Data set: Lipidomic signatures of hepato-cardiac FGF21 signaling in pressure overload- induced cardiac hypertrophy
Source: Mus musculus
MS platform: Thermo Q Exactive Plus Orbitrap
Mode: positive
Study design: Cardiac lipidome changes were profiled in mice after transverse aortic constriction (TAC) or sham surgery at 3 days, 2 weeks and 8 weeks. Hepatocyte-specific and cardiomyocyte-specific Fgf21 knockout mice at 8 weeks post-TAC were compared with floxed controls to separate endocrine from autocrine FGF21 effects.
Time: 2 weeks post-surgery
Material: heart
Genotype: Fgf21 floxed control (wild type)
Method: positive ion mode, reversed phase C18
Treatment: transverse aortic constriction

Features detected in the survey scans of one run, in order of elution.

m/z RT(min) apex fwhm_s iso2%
878.5915 3.82 1.7e5 5 -
920.6382 3.82 1.1e5 5 -
434.2747 3.82 7.6e4 183 -
836.5445 3.83 1.3e6 5 -
337.2732 3.83 1.1e6 5 -
841.4998 3.83 4.9e5 5 14
819.5180 3.83 2.7e5 5 -
863.4816 3.83 1.5e5 5 -
801.5072 3.83 1.3e5 5 -
906.6225 3.83 1.1e5 5 -
521.4317 3.87 1.6e5 4 -
511.4838 3.87 1.0e5 4 -
424.3784 3.87 8.9e4 4 -
808.5494 3.87 8.9e4 5 -
665.5105 3.88 1.2e5 6 -
593.4892 3.88 7.3e4 4 -
826.5389 3.91 4.3e5 7 14
668.5677 3.91 1.7e5 5 -
596.2235 3.91 9.7e4 4 -
580.5155 3.94 6.7e5 4 -
227.2060 3.96 8.6e4 102 -
488.8818 3.97 7.2e4 5 -
822.5650 3.98 1.5e5 20 -
690.4503 3.99 7.9e4 5 -
810.5439 4.01 2.0e5 7 62
740.5230 4.01 8.9e4 7 -
752.5231 4.01 7.3e4 10 -
962.7409 4.03 1.0e6 5 19
321.5848 4.03 4.1e5 5 -
361.2733 4.03 1.2e5 5 -
594.4498 4.05 2.3e5 8 -
886.5599 4.06 1.3e5 6 -
810.5643 4.06 8.7e4 6 -
385.2735 4.08 1.4e5 6 -
750.5647 4.08 7.6e4 6 -
856.5127 4.09 1.9e5 9 19
612.1637 4.09 1.7e5 7 32
387.2891 4.09 1.5e5 6 -
344.2943 4.09 1.2e5 4 -
502.3159 4.09 1.1e5 93 -
